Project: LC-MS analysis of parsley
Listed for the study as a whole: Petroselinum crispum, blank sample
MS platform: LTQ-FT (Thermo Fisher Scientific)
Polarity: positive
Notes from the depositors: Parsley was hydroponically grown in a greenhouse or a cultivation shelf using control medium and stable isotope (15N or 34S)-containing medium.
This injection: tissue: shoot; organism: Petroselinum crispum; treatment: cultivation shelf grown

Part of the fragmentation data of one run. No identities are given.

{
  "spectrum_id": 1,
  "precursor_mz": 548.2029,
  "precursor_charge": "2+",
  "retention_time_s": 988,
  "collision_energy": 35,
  "ions": [[269.9713,38.6],[296.3168,90.4],[297.4234,37.8],[299.6172,25.0],[312.6204,33.1],[340.1674,100.0],[359.4227,35.7],[414.4723,11.2],[426.0723,26.9],[431.6647,39.3],[444.8060,43.1],[449.7523,20.8],[458.7659,26.1],[499.0637,69.7]]
}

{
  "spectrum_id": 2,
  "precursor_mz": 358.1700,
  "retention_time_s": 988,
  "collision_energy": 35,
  "ions": [[114.9817,5.1],[132.9055,2.0],[178.9154,3.9],[208.8409,16.1],[241.0519,4.8],[258.1257,14.8],[258.7776,28.4],[294.2110,19.6],[295.0529,100.0],[296.3525,3.5],[311.8776,2.4],[314.2839,2.3],[337.9801,1.8],[339.9043,16.7]]
}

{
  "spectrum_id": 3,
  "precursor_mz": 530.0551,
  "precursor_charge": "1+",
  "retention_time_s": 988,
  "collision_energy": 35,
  "ions": [[276.1962,18.4],[278.1025,9.8],[305.1464,6.1],[322.1206,58.9],[350.0988,11.0],[367.2325,10.0],[368.0760,18.9],[395.0123,30.2],[396.1783,100.0],[442.1627,7.9],[468.1098,6.3],[468.9577,7.3],[511.5883,10.6],[521.3290,11.1]]
}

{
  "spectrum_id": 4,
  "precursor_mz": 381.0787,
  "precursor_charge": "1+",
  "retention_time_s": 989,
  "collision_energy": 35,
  "ions": [[201.0416,24.7],[219.0527,16.1],[247.0462,7.8],[264.9221,3.7],[269.2332,2.9],[275.1259,3.5],[290.9543,14.3],[292.9574,3.5],[319.0037,12.6],[320.6889,4.4],[337.0909,6.8],[345.0468,16.2],[360.0123,3.3],[363.0146,100.0]]
}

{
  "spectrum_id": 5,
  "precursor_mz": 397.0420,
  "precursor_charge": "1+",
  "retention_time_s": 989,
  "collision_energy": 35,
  "ions": [[217.0357,4.7],[248.9610,46.3],[261.0316,53.3],[262.9368,64.1],[273.0251,10.6],[280.8949,46.6],[289.0776,8.9],[306.8771,100.0],[309.0418,8.1],[333.1081,3.6],[335.0477,65.7],[351.0054,54.1],[361.0393,8.2],[379.0550,83.2]]
}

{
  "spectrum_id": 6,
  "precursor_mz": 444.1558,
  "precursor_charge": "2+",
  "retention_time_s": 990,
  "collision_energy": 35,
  "ions": [[236.0506,4.5],[317.0378,3.8],[339.4159,8.2],[340.0169,100.0],[340.7651,2.2],[397.0405,2.0],[398.0590,1.8],[400.0922,1.3],[425.0567,1.5],[426.2095,1.4],[471.1083,5.3]]
}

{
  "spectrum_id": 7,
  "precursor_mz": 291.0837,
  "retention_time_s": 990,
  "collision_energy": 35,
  "ions": [[158.9816,1.7],[175.0378,1.9],[185.1503,2.5],[188.1855,2.3],[201.0666,2.9],[215.1269,1.9],[218.9085,1.9],[228.9808,21.3],[230.9486,2.3],[244.9303,8.5],[248.8680,2.1],[255.1399,6.0],[269.9146,2.4],[273.0250,100.0]]
}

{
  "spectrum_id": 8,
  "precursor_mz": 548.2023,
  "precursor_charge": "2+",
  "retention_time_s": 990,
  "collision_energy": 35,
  "ions": [[217.0368,22.0],[294.5121,25.0],[297.3250,100.0],[340.2209,24.1],[353.5781,30.2],[386.9811,33.3],[414.2570,35.4],[443.9769,44.8],[450.3235,15.7],[480.5588,20.7],[528.0838,17.2],[530.2546,37.1],[539.4965,18.3],[582.9291,24.2]]
}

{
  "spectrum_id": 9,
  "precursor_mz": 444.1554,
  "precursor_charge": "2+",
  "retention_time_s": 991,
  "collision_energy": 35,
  "ions": [[236.0647,3.8],[316.9557,3.3],[340.0053,100.0],[398.1669,1.1],[400.3105,1.1],[425.1784,2.8],[426.2055,1.5],[471.2543,6.9]]
}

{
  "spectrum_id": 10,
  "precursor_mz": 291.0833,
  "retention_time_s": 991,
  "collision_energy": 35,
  "ions": [[135.1614,1.8],[147.0190,1.8],[175.0884,1.7],[187.0706,2.6],[201.1479,5.1],[215.0368,1.8],[228.9684,26.7],[245.0269,12.4],[247.0615,2.4],[248.8901,2.9],[255.0413,9.9],[263.3159,2.6],[272.9598,100.0],[275.9696,2.2]]
}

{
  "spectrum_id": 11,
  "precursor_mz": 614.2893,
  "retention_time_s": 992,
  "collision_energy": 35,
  "ions": [[295.0112,15.1],[345.8964,16.5],[421.9884,13.0],[435.8868,17.2],[438.2225,100.0],[439.2081,53.6],[447.9907,14.9],[458.7663,44.6],[463.1318,30.6],[464.2167,36.0],[479.7238,26.8],[484.4662,19.7],[546.5328,63.6],[574.4152,31.3]]
}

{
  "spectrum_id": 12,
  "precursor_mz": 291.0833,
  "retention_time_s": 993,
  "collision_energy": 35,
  "ions": [[142.9338,4.4],[145.9273,4.6],[175.0522,2.6],[188.1136,2.0],[193.1576,2.2],[201.0283,6.0],[213.0249,2.7],[229.0743,22.4],[244.1146,2.6],[245.0494,12.9],[246.9299,4.0],[255.1318,5.0],[273.0435,100.0],[282.0916,4.0]]
}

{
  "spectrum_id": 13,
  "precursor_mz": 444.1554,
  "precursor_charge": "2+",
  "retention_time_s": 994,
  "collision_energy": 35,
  "ions": [[163.0664,1.8],[208.7186,2.9],[236.0010,5.6],[274.0916,1.1],[312.1638,1.1],[317.1620,1.4],[340.0136,100.0],[340.8737,1.5],[398.1402,4.4],[425.1782,3.9],[426.0575,1.1],[470.5644,2.2],[471.2885,7.3],[530.5704,1.1]]
}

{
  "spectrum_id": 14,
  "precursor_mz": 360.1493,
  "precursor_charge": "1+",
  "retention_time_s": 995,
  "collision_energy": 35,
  "ions": [[127.0570,3.9],[144.9803,3.9],[163.0199,3.4],[179.9352,6.5],[198.0602,5.0],[288.2941,1.9],[289.0379,11.5],[295.9971,2.1],[307.2558,2.5],[324.0420,8.2],[324.8118,100.0],[341.3776,4.7],[342.1855,7.9],[342.8363,55.5]]
}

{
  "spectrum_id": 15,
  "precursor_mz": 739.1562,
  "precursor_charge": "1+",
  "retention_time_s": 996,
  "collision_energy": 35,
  "ions": [[396.8980,54.6],[403.0228,35.7],[441.0737,8.5],[517.0702,35.3],[557.1898,12.0],[576.9794,100.0],[633.2646,37.6]]
}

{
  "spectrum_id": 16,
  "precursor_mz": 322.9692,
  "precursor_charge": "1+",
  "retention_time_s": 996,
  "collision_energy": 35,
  "ions": [[174.8759,1.2],[189.0009,2.8],[206.9944,2.7],[216.9588,3.6],[232.9804,35.5],[248.9902,2.4],[261.0452,100.0],[262.9486,4.0],[276.9883,42.0],[278.1533,1.1],[279.0808,11.1],[280.9455,1.2],[287.0044,29.6],[304.8971,85.8]]
}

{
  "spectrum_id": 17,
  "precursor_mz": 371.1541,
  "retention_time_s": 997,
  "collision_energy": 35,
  "ions": [[118.0830,18.2],[237.0085,100.0],[251.0051,9.6],[255.0354,13.0],[280.9500,44.8],[289.9979,13.7],[309.0896,86.5],[310.8744,8.7],[325.2213,45.0],[327.0172,15.6],[334.9029,21.4],[350.9743,11.4],[352.9407,89.8],[355.0898,18.3]]
}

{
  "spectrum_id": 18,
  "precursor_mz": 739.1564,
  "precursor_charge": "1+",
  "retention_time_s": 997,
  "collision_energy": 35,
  "ions": [[277.0034,71.7],[427.0743,100.0],[441.0999,81.7],[469.2382,77.6],[479.1266,49.1],[529.9246,85.4],[547.0468,33.0],[549.1631,50.1],[557.1129,59.9],[640.9014,41.5],[696.5787,84.9],[721.3606,32.2]]
}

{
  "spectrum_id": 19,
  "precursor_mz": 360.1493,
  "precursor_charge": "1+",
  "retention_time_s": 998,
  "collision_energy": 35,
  "ions": [[126.9820,4.7],[144.9168,3.4],[162.9775,2.5],[180.1448,3.6],[198.1108,5.9],[258.9212,4.2],[270.0609,3.2],[277.0281,3.3],[288.9071,16.9],[306.2766,1.6],[306.9825,14.6],[324.0285,5.7],[324.8169,100.0],[342.8056,69.1]]
}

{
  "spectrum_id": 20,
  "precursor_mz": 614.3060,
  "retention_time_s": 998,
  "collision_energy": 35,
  "ions": [[391.9297,13.2],[403.7321,39.9],[406.0015,85.1],[421.8060,15.2],[436.0203,64.7],[438.0893,69.3],[479.9120,100.0],[482.2550,12.5],[497.7618,24.4],[515.9283,22.6],[537.4235,25.9],[562.1223,14.8],[578.3690,13.8],[586.6547,71.9]]
}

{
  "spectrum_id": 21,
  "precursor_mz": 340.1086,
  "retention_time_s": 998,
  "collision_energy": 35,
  "ions": [[144.9546,15.8],[162.8320,29.4],[174.9915,7.7],[189.0579,4.2],[192.0788,2.9],[208.8595,15.0],[213.1216,11.9],[235.9483,100.0],[287.0224,3.0],[294.0629,2.4],[295.9862,8.9],[316.9423,48.2],[322.0549,20.3],[331.1695,1.7]]
}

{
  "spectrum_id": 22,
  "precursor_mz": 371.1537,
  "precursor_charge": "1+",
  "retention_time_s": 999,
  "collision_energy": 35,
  "ions": [[118.0472,6.7],[128.8790,6.1],[237.0193,100.0],[254.8389,23.9],[259.0695,8.8],[267.1120,7.2],[281.0026,38.7],[309.1516,89.7],[310.9166,14.8],[325.1693,31.1],[326.9556,7.5],[334.8369,27.6],[352.8631,89.9],[355.0573,7.9]]
}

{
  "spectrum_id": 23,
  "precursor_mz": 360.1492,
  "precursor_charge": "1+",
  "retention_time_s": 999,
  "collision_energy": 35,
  "ions": [[127.0038,4.7],[144.9562,5.6],[163.0709,5.2],[180.1230,8.1],[198.0222,7.9],[258.8782,3.8],[276.7818,3.4],[289.1333,14.1],[306.2617,3.7],[307.0520,10.6],[323.3904,3.7],[324.3079,14.0],[324.9578,100.0],[343.0847,47.0]]
}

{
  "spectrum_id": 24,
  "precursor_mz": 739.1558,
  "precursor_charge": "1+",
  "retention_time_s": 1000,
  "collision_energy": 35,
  "ions": [[306.7990,34.1],[396.6661,58.3],[397.2815,80.5],[515.3509,53.5],[516.9863,35.9],[531.1783,56.0],[545.1403,38.5],[575.5950,24.2],[586.8558,100.0],[590.8022,68.7],[605.1965,35.6],[612.6436,63.5],[641.3101,21.9],[707.3741,73.3]]
}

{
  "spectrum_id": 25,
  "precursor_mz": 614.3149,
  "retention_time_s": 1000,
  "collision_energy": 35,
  "ions": [[337.2618,32.7],[405.1016,21.4],[406.3375,17.3],[435.8828,51.2],[438.2650,100.0],[453.3649,12.5],[480.0260,91.7],[484.4573,24.7],[493.8510,11.9],[515.6230,20.9],[526.3159,10.1],[570.0781,15.5],[596.3898,14.8],[597.1263,10.7]]
}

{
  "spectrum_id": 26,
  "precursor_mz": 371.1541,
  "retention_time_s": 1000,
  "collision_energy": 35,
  "ions": [[117.9710,19.4],[237.0572,100.0],[254.8803,28.6],[266.2067,6.9],[267.1818,7.4],[280.8793,66.7],[308.9825,63.3],[310.9871,8.2],[325.1702,21.9],[327.1096,13.2],[341.1989,6.8],[352.3560,11.1],[353.0677,63.1],[355.1293,12.2]]
}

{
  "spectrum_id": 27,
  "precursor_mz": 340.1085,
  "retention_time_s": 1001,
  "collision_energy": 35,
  "ions": [[126.9907,3.3],[144.8564,11.5],[162.9259,23.4],[174.9583,6.9],[188.9973,6.1],[192.0515,3.0],[208.9662,10.5],[212.9497,18.1],[235.9860,100.0],[287.0705,2.6],[295.9417,11.0],[316.9698,50.2],[322.0909,21.5],[331.1307,2.1]]
}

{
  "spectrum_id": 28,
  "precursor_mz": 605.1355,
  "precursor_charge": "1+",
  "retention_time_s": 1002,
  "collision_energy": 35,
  "ions": [[263.0101,3.7],[335.1193,1.0],[379.0767,1.7],[397.0419,100.0],[471.0807,6.1]]
}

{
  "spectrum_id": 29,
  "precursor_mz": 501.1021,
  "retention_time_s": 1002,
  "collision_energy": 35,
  "ions": [[246.8470,3.8],[248.9863,2.2],[277.0291,2.3],[279.0018,2.3],[293.0708,46.0],[321.0377,2.6],[337.9635,4.0],[339.0053,2.5],[365.2680,4.0],[367.0209,100.0],[396.7022,2.1],[434.0879,2.4],[468.0294,3.1],[483.0109,9.8]]
}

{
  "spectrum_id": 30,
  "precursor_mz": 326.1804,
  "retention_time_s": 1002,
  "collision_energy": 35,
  "ions": [[118.0445,7.5],[212.0984,2.9],[213.0833,4.6],[214.9775,2.5],[221.2238,5.5],[221.9944,8.1],[233.2120,3.6],[264.0245,4.0],[268.3010,27.7],[269.2037,100.0],[270.2613,22.7],[289.9460,2.9],[308.0605,7.7],[317.0224,3.0]]
}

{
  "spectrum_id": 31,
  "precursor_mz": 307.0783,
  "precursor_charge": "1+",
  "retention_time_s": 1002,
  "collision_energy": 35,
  "ions": [[143.9225,2.2],[161.9572,24.9],[178.9943,100.0],[220.0276,2.6],[233.0262,16.2],[262.0882,1.0],[272.0573,1.5],[290.0527,10.2],[291.1151,2.0]]
}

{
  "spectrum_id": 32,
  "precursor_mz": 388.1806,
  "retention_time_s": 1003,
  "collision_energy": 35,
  "ions": [[126.9796,7.1],[144.9598,5.3],[163.0348,45.5],[209.9445,6.0],[284.0863,5.5],[299.9051,11.0],[324.9765,100.0],[326.3266,5.4],[330.3322,4.0],[341.2786,7.5],[343.4073,3.9],[367.9292,8.9],[369.8299,33.5],[370.8230,94.2]]
}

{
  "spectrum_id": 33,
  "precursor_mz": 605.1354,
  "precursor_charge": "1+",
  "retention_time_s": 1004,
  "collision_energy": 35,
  "ions": [[378.9066,2.4],[397.0391,100.0],[471.0145,5.4]]
}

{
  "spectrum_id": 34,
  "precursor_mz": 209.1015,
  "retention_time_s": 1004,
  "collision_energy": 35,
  "ions": [[144.9871,10.4],[149.1184,2.8],[153.0866,1.5],[162.8825,100.0],[164.9883,2.3],[167.0818,2.0],[167.9860,13.9],[177.0461,5.8],[181.1276,7.5],[190.9654,16.1],[191.9695,1.9],[193.1183,3.9]]
}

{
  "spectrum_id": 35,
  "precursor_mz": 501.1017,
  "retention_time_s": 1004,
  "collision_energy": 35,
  "ions": [[218.8407,3.0],[247.1478,2.6],[285.1533,3.0],[293.1275,68.7],[307.0324,5.5],[321.0297,9.9],[325.0533,1.9],[364.7902,2.3],[366.9514,100.0],[369.1943,2.1],[434.2174,6.0],[455.1302,2.1],[480.8257,6.2],[482.8734,19.0]]
}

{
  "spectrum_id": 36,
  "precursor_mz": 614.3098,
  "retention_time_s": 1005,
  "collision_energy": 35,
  "ions": [[273.0485,59.4],[355.3001,24.6],[365.1593,14.7],[378.2677,18.2],[405.2769,18.1],[435.7130,26.9],[438.1154,57.1],[452.4478,15.3],[479.9255,100.0],[481.5275,22.8],[484.2344,49.6],[485.3065,34.1],[552.1866,33.6],[568.2136,20.2]]
}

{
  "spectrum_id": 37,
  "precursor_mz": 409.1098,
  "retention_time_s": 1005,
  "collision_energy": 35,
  "ions": [[244.9897,8.2],[247.1120,15.9],[261.1483,9.2],[273.0837,7.3],[275.0734,12.7],[303.2020,11.3],[305.0930,13.7],[318.9597,11.6],[320.9933,6.5],[346.8849,17.0],[349.1603,6.7],[363.1574,13.6],[373.2036,7.4],[390.9463,100.0]]
}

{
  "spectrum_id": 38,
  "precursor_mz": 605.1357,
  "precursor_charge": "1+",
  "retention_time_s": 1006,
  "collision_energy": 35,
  "ions": [[379.1802,1.8],[397.0443,100.0],[471.2314,6.8]]
}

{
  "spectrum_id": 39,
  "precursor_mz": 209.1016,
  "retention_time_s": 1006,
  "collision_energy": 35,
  "ions": [[125.0683,1.4],[144.9567,9.5],[151.1426,2.1],[153.0532,2.3],[162.8658,100.0],[165.0468,3.9],[166.8546,1.6],[168.0100,21.4],[173.1972,3.1],[177.1381,2.7],[181.0756,3.9],[190.9376,15.8],[193.0500,2.9],[199.9315,1.7]]
}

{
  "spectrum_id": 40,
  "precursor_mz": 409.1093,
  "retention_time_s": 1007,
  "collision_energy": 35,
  "ions": [[203.9432,8.9],[247.0425,19.0],[260.9671,9.7],[273.1296,5.5],[275.1646,19.2],[293.0114,7.3],[304.6771,19.8],[319.1188,7.4],[321.0037,8.5],[346.8043,5.6],[349.1604,5.9],[363.0341,33.9],[372.9712,6.0],[390.9766,100.0]]
}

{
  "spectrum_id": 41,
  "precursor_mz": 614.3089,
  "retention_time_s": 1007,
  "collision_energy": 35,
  "ions": [[362.0580,45.0],[391.9328,21.0],[406.1404,63.3],[436.0107,73.2],[438.1797,75.2],[467.0897,19.5],[475.1803,66.5],[480.0893,68.8],[481.4913,25.9],[490.9196,18.7],[510.6025,26.0],[546.9822,45.9],[567.6558,100.0],[595.9676,23.8]]
}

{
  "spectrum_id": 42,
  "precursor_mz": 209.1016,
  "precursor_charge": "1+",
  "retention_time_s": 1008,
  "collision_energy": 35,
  "ions": [[145.0889,6.3],[149.0903,2.3],[151.1049,2.1],[153.0297,1.8],[156.0243,1.1],[162.9176,100.0],[167.9142,11.8],[177.1023,1.9],[181.0933,3.7],[191.0605,12.4],[192.1969,1.0],[192.9441,5.3],[200.1744,4.7]]
}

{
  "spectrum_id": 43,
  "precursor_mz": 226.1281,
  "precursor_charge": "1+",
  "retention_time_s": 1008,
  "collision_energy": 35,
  "ions": [[163.0218,9.8],[180.0991,2.1],[190.7858,2.4],[208.2392,26.4],[208.9544,100.0]]
}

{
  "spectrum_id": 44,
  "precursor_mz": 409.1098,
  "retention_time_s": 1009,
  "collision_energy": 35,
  "ions": [[204.1848,13.5],[247.0749,12.8],[261.0844,10.8],[272.1089,8.0],[275.2066,13.2],[292.8944,10.7],[304.9736,13.9],[306.6909,10.5],[320.9945,9.8],[347.0350,11.0],[348.9805,13.2],[363.0916,26.8],[373.0448,10.5],[391.1248,100.0]]
}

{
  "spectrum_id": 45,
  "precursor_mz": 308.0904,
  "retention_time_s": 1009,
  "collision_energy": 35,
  "ions": [[116.0414,1.1],[143.9124,3.4],[161.9572,27.1],[178.9732,100.0],[220.0753,1.9],[233.0675,16.5],[245.0677,1.0],[261.8831,1.4],[271.9939,2.0],[290.0435,9.2],[291.1856,1.5]]
}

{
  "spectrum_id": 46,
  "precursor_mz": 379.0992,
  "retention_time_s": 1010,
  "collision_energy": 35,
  "ions": [[181.0570,47.3],[195.7759,25.5],[245.0500,20.7],[262.9868,36.8],[274.8932,31.4],[276.9656,24.9],[280.9183,25.6],[289.0467,48.2],[301.8220,24.0],[317.0496,40.4],[355.9451,32.7],[360.1553,34.9],[361.0119,100.0],[369.1079,22.9]]
}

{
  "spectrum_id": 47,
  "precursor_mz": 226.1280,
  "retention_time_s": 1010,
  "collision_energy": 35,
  "ions": [[163.0115,10.2],[180.0228,2.2],[190.7901,1.5],[208.7645,100.0]]
}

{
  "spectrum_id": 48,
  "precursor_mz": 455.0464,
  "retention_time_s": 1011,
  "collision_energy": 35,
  "ions": [[306.9726,3.1],[319.0787,2.6],[321.1545,2.3],[323.0844,1.8],[349.0495,11.3],[351.0820,3.4],[366.9731,1.6],[373.1616,1.1],[391.0410,1.6],[393.0276,6.1],[395.0234,1.3],[409.1386,1.8],[419.0077,9.9],[437.0511,100.0]]
}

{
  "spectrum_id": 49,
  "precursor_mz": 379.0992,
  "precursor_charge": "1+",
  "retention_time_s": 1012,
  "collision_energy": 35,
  "ions": [[181.2326,26.1],[217.0741,17.2],[243.0569,12.1],[274.8916,24.9],[280.9356,35.8],[289.1077,64.3],[301.1019,15.2],[313.1572,19.3],[319.1661,12.9],[320.8918,13.8],[333.0283,38.3],[335.2173,14.5],[348.1087,13.0],[360.8712,100.0]]
}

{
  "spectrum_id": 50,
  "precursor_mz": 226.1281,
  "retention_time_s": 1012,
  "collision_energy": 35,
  "ions": [[162.9736,11.4],[180.1295,2.7],[190.9169,3.7],[208.1287,17.5],[208.8732,100.0],[209.8666,1.2]]
}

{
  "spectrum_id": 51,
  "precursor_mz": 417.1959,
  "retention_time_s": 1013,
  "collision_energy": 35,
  "ions": [[226.1262,16.7],[230.9401,12.5],[253.2386,25.8],[261.0076,13.3],[281.1495,21.9],[319.0565,48.0],[354.7845,18.2],[381.9284,13.3],[393.9612,26.9],[394.6760,12.4],[397.4073,16.7],[398.3077,22.2],[398.9804,100.0],[400.3449,21.1]]
}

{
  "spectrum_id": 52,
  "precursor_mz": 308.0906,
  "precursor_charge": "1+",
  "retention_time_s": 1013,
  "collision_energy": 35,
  "ions": [[115.9015,1.7],[143.9467,2.8],[161.9811,26.8],[178.9816,100.0],[220.1758,1.4],[233.0124,14.4],[272.0536,1.6],[290.1154,7.3],[291.1818,1.4]]
}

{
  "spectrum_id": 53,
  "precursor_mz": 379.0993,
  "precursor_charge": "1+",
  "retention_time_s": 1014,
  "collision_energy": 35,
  "ions": [[178.9290,17.3],[227.9859,19.3],[228.9795,14.5],[230.9176,20.1],[242.7794,15.4],[245.0053,19.1],[262.9227,45.1],[289.1837,27.7],[297.6929,41.3],[307.1025,15.5],[319.1923,19.0],[325.1665,16.7],[333.0607,40.6],[361.0989,100.0]]
}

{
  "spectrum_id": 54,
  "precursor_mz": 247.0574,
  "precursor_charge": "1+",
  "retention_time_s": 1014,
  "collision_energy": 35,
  "ions": [[86.0237,17.1],[102.0064,2.7],[148.0869,4.4],[156.1543,3.3],[168.2110,3.5],[174.9940,7.5],[177.1584,4.5],[186.9451,12.7],[188.8590,2.8],[190.8584,2.4],[201.0587,54.9],[217.0542,2.3],[229.0875,100.0],[232.2007,29.2]]
}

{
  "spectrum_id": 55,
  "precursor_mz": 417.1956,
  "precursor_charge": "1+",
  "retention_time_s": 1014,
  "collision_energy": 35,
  "ions": [[209.0602,11.5],[255.1700,17.9],[283.1823,12.1],[301.2876,41.8],[313.1788,21.4],[313.9788,10.3],[350.2314,13.1],[355.0145,13.1],[370.8983,13.6],[373.1655,11.5],[380.9413,26.3],[398.9229,100.0],[399.9803,29.5],[401.3948,13.0]]
}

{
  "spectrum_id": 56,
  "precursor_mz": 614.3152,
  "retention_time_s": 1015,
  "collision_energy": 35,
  "ions": [[286.8592,25.5],[362.3581,55.9],[378.2397,7.0],[405.2378,28.2],[432.3674,14.9],[437.8216,100.0],[443.6866,8.7],[480.0010,21.1],[485.1749,26.3],[508.0435,7.9],[509.2027,13.5],[518.2950,38.8],[567.9592,12.8],[596.5884,53.5]]
}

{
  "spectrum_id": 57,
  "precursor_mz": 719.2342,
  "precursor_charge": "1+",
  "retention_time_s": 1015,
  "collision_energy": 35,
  "ions": [[307.0672,12.1],[377.2923,9.6],[425.4002,9.4],[477.0482,19.4],[538.9190,17.5],[542.9859,7.9],[583.3265,7.2],[584.9900,100.0],[596.7316,7.6],[614.9651,58.8],[620.7350,10.2],[630.3788,57.1],[639.0461,11.8],[657.1088,14.0]]
}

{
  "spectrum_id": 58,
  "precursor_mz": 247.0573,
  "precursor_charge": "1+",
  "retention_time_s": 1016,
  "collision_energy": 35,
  "ions": [[86.0089,6.9],[113.0945,4.7],[155.9778,12.7],[169.0085,5.6],[175.0929,6.5],[176.7839,7.1],[187.0198,9.3],[201.0771,70.8],[203.0945,4.7],[205.8801,7.6],[219.0541,8.3],[224.0646,7.0],[229.1334,100.0],[232.1077,28.1]]
}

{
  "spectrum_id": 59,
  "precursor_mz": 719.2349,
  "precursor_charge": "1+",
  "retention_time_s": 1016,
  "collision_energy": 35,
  "ions": [[277.0312,21.2],[360.3093,24.5],[381.3886,39.5],[396.8996,41.7],[437.0555,25.6],[497.1155,100.0],[506.8597,11.1],[511.0865,21.3],[524.8337,15.4],[585.0703,73.6],[587.1400,33.9],[615.0596,79.9],[675.3118,24.4],[701.0291,39.2]]
}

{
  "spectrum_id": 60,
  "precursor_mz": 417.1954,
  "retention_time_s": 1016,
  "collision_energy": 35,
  "ions": [[244.3042,12.9],[283.1487,16.9],[302.0867,18.5],[312.8121,15.4],[315.2894,14.2],[321.2781,8.4],[326.7010,11.0],[357.1268,12.1],[373.1445,8.9],[381.1034,12.1],[387.0621,10.0],[392.1104,7.4],[396.8091,12.1],[399.2107,100.0]]
}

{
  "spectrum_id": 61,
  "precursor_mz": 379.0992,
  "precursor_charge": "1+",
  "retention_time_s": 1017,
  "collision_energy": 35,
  "ions": [[162.0698,3.6],[231.1245,3.7],[247.1615,3.5],[251.1763,4.5],[253.2101,4.1],[289.1425,2.5],[301.1361,2.5],[314.1939,3.7],[319.1349,3.7],[330.9180,4.8],[336.0060,100.0],[361.1656,11.3],[361.9927,7.5],[370.4106,2.8]]
}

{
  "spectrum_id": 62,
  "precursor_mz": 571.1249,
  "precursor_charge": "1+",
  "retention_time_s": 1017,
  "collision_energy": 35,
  "ions": [[331.1631,8.0],[362.4072,26.6],[363.0858,44.2],[364.1920,8.0],[378.9511,33.3],[395.1550,100.0],[397.1597,10.3],[409.2115,12.8],[438.3921,11.1],[439.2097,12.0],[455.6588,11.6],[465.0443,8.5],[508.9827,15.1],[553.2527,26.4]]
}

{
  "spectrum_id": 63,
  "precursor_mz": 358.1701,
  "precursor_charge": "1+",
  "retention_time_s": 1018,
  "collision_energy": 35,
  "ions": [[114.9194,10.6],[132.9558,1.5],[150.0810,2.2],[163.0485,3.5],[179.0950,4.0],[225.8388,1.8],[229.1874,2.5],[259.0169,28.8],[277.1718,1.3],[294.3269,22.6],[295.0411,100.0],[309.0925,1.5],[339.6650,9.1],[340.7337,78.7]]
}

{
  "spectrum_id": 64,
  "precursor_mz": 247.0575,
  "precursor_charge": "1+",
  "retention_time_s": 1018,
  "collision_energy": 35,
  "ions": [[86.0981,8.6],[99.0451,4.5],[126.9049,10.4],[145.1299,5.9],[156.1084,4.8],[173.1969,8.0],[174.7828,6.2],[177.1333,5.4],[200.9077,51.6],[203.0625,8.0],[205.9226,3.3],[218.9847,4.0],[228.9358,100.0],[231.9839,24.9]]
}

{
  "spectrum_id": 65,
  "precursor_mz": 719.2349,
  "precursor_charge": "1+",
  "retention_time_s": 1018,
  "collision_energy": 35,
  "ions": [[347.0159,15.6],[377.3044,26.1],[437.0180,23.7],[469.9109,17.4],[475.4581,10.8],[477.0286,23.8],[510.9118,11.0],[518.8795,8.6],[524.3503,17.9],[538.8405,20.8],[585.0186,100.0],[585.6254,14.1],[674.9308,9.4],[701.2939,13.9]]
}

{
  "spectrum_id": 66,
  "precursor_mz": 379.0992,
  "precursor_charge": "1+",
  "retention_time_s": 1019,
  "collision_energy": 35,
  "ions": [[182.0596,1.6],[233.1401,2.7],[251.0959,3.3],[264.3161,2.7],[277.1917,1.6],[289.9900,2.7],[300.0158,1.8],[314.9170,1.8],[333.9030,5.7],[336.0465,100.0],[353.1783,2.7],[359.8107,2.2],[361.1782,2.4],[362.1848,7.0]]
}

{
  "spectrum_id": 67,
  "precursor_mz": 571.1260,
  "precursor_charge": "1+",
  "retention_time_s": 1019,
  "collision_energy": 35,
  "ions": [[276.9532,13.7],[330.8899,12.8],[332.2139,7.6],[361.3953,5.6],[363.0907,61.6],[379.2077,24.9],[383.2951,9.6],[395.1264,100.0],[408.8705,17.7],[437.0340,5.6],[524.9710,9.3],[535.2809,6.6],[553.0952,39.5],[554.6699,8.5]]
}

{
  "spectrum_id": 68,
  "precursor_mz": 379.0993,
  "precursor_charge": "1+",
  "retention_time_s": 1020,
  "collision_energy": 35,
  "ions": [[201.0123,15.1],[219.0408,16.0],[247.1304,3.7],[251.1868,3.5],[261.1146,1.8],[265.0735,1.6],[274.9836,8.6],[277.0268,1.3],[290.9806,3.7],[319.1369,16.1],[334.8679,3.9],[337.0560,8.0],[345.0770,14.0],[363.0721,100.0]]
}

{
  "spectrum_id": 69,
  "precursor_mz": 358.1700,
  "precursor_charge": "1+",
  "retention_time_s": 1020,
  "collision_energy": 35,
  "ions": [[114.9573,8.8],[132.8841,1.3],[150.0497,2.8],[163.1060,1.5],[178.8107,2.6],[226.0630,4.2],[241.0497,2.7],[259.0023,21.0],[293.2396,1.3],[294.2981,21.7],[294.9658,100.0],[338.7789,2.2],[339.8508,11.1],[340.8018,63.6]]
}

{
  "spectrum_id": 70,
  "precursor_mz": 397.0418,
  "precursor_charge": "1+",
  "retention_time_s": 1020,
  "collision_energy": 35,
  "ions": [[249.0369,47.2],[261.0356,52.1],[262.9669,65.9],[272.9594,12.2],[280.9509,42.4],[289.1191,7.8],[290.9661,4.2],[307.0078,100.0],[308.9548,6.7],[333.1379,4.5],[335.0126,69.3],[351.1411,52.2],[361.0244,8.1],[378.9471,89.6]]
}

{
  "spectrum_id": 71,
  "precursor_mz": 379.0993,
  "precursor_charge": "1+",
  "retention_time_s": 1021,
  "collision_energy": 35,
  "ions": [[246.9968,7.7],[255.1530,2.3],[277.1814,3.2],[291.0308,2.8],[300.1358,3.6],[305.3760,2.7],[312.9617,5.0],[318.7826,3.7],[333.0262,11.0],[334.1231,6.3],[336.0650,100.0],[349.0255,2.5],[361.0663,6.2],[362.1134,9.7]]
}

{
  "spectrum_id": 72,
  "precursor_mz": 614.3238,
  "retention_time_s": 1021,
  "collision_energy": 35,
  "ions": [[320.2864,21.8],[331.9811,26.8],[392.0077,22.3],[405.1373,49.9],[435.2039,19.9],[437.9291,100.0],[479.3473,75.5],[514.3900,33.8],[517.1240,35.8],[522.0803,37.5],[541.1888,55.4],[569.8425,83.5],[593.9794,35.2],[596.1354,44.7]]
}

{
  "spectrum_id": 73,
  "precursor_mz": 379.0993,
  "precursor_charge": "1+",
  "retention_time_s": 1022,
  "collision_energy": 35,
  "ions": [[201.0525,17.0],[218.9538,12.9],[247.0373,3.3],[248.8797,2.9],[275.0143,5.2],[277.0143,3.7],[290.9004,9.8],[293.1786,3.3],[319.0964,15.0],[334.9634,2.7],[337.0474,11.1],[345.0647,14.4],[362.4133,5.2],[363.0810,100.0]]
}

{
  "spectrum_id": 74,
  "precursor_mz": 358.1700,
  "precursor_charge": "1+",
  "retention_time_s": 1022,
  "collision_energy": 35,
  "ions": [[114.9695,7.1],[150.0074,2.4],[163.0032,1.5],[208.8098,13.6],[225.9749,5.3],[240.9897,3.1],[258.1210,8.3],[258.8486,29.3],[276.9442,2.0],[293.1948,1.8],[294.2882,14.4],[295.0173,100.0],[312.0657,1.5],[314.0878,1.6]]
}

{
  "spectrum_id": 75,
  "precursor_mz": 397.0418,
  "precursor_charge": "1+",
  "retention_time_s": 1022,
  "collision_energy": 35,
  "ions": [[217.0068,4.1],[248.9251,45.1],[260.9652,49.3],[262.9500,61.5],[272.9998,11.2],[280.9729,47.0],[289.0531,9.8],[306.8577,100.0],[309.1077,8.3],[333.0906,4.7],[335.1176,66.2],[351.0039,57.4],[360.9534,7.1],[378.9718,83.1]]
}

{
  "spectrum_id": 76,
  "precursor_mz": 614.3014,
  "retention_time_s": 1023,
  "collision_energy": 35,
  "ions": [[197.0386,19.2],[274.8792,11.7],[314.7645,8.9],[332.2468,42.1],[406.1209,25.6],[421.3229,19.9],[437.9953,100.0],[439.4776,15.0],[478.1096,5.9],[516.0720,20.1],[567.9902,43.5],[570.1829,20.7],[596.2330,11.0],[597.0555,6.9]]
}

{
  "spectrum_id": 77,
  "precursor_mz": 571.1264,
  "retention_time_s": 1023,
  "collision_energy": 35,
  "ions": [[276.8723,12.0],[330.9316,15.7],[362.8942,29.0],[379.1771,52.3],[395.2065,100.0],[396.9152,18.3],[409.1771,21.3],[437.1808,46.9],[482.7697,21.1],[491.1316,10.6],[538.7316,27.6],[552.8065,42.6],[553.6790,13.8],[555.5996,12.3]]
}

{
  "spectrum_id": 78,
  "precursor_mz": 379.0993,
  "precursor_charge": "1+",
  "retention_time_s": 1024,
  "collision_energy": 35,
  "ions": [[200.9237,23.9],[218.9453,17.5],[247.1210,6.0],[251.2427,4.5],[275.0628,5.4],[276.8782,2.4],[290.9628,11.5],[319.0460,31.1],[321.2040,2.9],[334.6533,3.8],[335.8244,5.1],[336.8806,9.2],[345.0483,19.1],[363.0766,100.0]]
}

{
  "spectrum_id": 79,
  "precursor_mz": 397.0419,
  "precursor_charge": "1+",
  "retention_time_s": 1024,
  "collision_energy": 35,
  "ions": [[249.0086,52.9],[261.1005,51.8],[263.0049,68.6],[272.9226,10.3],[280.9114,46.8],[288.9804,11.0],[307.0401,100.0],[308.8840,10.4],[333.0117,5.0],[335.0111,68.5],[337.0438,3.9],[351.1183,60.3],[360.9006,8.1],[379.0072,94.0]]
}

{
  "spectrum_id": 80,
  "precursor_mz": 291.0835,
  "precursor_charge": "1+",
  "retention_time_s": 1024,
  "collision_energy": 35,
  "ions": [[174.8664,3.5],[188.9453,3.3],[201.0753,3.4],[209.0158,3.7],[215.0579,3.3],[219.0479,3.5],[229.1199,20.0],[231.1668,5.1],[236.9276,4.6],[245.1532,17.9],[247.1183,4.7],[254.8498,7.8],[263.2053,4.4],[272.9454,100.0]]
}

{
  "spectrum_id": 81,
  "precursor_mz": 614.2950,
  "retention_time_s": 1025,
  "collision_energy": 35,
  "ions": [[233.9193,25.1],[309.2863,26.2],[330.3868,39.2],[422.0782,35.0],[435.8389,23.7],[438.0944,100.0],[475.3511,55.6],[479.2045,53.8],[497.4807,66.4],[511.2978,36.6],[541.4706,77.7],[547.7479,66.0],[568.1983,44.8],[596.1247,57.0]]
}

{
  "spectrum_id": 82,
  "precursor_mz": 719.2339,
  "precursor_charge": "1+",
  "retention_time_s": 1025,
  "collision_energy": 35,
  "ions": [[368.1627,5.2],[379.1367,24.7],[381.2810,4.6],[480.9692,11.2],[528.8484,31.3],[540.2338,12.9],[545.1727,14.0],[546.9021,6.7],[587.1287,100.0],[588.2392,23.5],[622.9363,21.1],[702.9516,12.2]]
}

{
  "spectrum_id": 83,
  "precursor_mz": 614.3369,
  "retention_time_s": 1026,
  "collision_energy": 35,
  "ions": [[346.0245,100.0],[362.1533,34.3],[437.9925,79.6],[449.9540,42.1],[450.9391,45.8],[452.2933,52.9],[479.0450,37.0],[480.0190,90.6],[481.3287,61.2],[482.0523,28.0],[551.9533,43.2],[567.4459,82.3],[578.7034,28.7],[596.1831,93.7]]
}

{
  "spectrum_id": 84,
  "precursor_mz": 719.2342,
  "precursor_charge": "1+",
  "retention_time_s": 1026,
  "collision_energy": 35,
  "ions": [[257.0714,73.7],[305.3084,31.2],[332.9658,35.3],[353.1895,70.5],[467.0314,29.6],[516.7624,98.2],[529.2253,59.5],[541.2910,48.1],[587.1818,20.3],[616.7036,14.1],[630.4056,100.0]]
}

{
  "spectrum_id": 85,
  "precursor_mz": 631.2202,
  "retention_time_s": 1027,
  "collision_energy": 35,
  "ions": [[351.2205,24.5],[370.8802,15.7],[377.3362,54.5],[378.9957,12.9],[411.2930,13.1],[421.7093,11.7],[423.0396,59.6],[439.2347,17.3],[455.0865,100.0],[496.9212,19.4],[499.2192,9.9],[527.2144,35.9],[533.1437,41.7],[613.1691,15.5]]
}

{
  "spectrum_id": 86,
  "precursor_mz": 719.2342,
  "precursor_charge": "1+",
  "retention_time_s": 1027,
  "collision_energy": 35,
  "ions": [[397.2783,51.8],[405.1357,32.2],[585.1684,28.6],[586.0599,100.0],[587.1218,5.7],[621.9672,34.5],[667.0387,8.1]]
}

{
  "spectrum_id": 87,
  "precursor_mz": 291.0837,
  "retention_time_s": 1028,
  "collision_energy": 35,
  "ions": [[146.0976,4.1],[174.9942,4.8],[185.0181,5.2],[201.0603,4.2],[203.1562,4.0],[209.0335,4.1],[214.9425,4.3],[219.1570,4.3],[228.9289,19.2],[231.0544,8.0],[244.9326,17.1],[249.1339,5.6],[255.2078,6.2],[272.9872,100.0]]
}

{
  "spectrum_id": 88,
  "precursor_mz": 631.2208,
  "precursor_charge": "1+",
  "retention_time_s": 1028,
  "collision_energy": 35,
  "ions": [[353.2525,28.2],[363.0936,9.6],[405.1674,13.2],[423.1522,69.0],[439.0800,88.3],[454.8356,43.9],[459.8371,20.4],[469.0504,30.6],[497.1180,16.7],[509.3834,8.9],[533.0466,100.0],[545.2370,11.6],[586.3940,9.5],[614.1107,13.0]]
}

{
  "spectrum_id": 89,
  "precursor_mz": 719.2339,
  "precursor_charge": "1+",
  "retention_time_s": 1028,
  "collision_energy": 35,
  "ions": [[296.8726,24.6],[319.3151,100.0],[379.5663,50.9],[513.1042,91.2]]
}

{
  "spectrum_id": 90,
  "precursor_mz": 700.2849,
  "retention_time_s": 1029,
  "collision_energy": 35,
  "ions": [[337.1930,39.3],[366.8941,22.5],[377.4514,25.0],[447.4291,52.7],[450.0728,37.9],[511.4612,100.0],[518.3902,63.5],[535.4166,32.5],[537.7833,20.7],[565.9231,15.7],[619.4979,25.2],[637.9083,29.8],[681.9271,15.6]]
}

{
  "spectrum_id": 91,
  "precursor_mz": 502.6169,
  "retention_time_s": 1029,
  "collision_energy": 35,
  "ions": [[271.1844,27.7],[272.9807,45.7],[293.0634,79.6],[294.0854,43.5],[295.1161,21.4],[326.1443,23.5],[367.0492,67.7],[368.0022,100.0],[397.1245,32.9],[398.1378,95.0],[399.4002,42.4],[414.1555,22.2],[456.1481,41.9],[485.4200,40.6]]
}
